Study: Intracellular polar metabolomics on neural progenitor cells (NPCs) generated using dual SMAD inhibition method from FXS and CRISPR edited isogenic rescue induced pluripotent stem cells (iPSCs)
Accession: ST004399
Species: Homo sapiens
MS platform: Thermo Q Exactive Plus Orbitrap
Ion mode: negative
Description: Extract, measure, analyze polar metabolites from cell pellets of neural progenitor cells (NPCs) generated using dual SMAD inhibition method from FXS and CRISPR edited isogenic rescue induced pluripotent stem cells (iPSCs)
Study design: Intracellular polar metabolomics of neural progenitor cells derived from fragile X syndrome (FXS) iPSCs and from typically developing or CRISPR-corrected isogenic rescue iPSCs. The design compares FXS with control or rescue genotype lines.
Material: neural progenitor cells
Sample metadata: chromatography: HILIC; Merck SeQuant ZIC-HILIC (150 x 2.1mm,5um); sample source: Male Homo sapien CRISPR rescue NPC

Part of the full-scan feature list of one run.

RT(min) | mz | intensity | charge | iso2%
16.05 | 143.915 | 6.6e4 | - | -
16.08 | 163.050 | 6.1e4 | - | -
16.10 | 185.111 | 6.6e4 | - | -
16.15 | 219.088 | 7.6e4 | - | -
16.15 | 115.029 | 7.6e4 | - | -
16.17 | 211.073 | 9.5e4 | - | -
16.20 | 126.030 | 7.7e4 | - | -
16.22 | 94.976 | 1.2e5 | - | -
16.24 | 133.050 | 4.8e5 | - | -
16.24 | 118.003 | 8.6e4 | - | -
16.29 | 74.992 | 1.3e5 | - | -
16.34 | 162.041 | 7.1e4 | - | -
16.34 | 182.046 | 6.6e4 | - | -
16.34 | 93.045 | 6.4e4 | - | -
16.34 | 137.071 | 6.2e4 | - | -
16.34 | 233.068 | 6.1e4 | - | -
16.39 | 153.055 | 6.2e4 | - | -
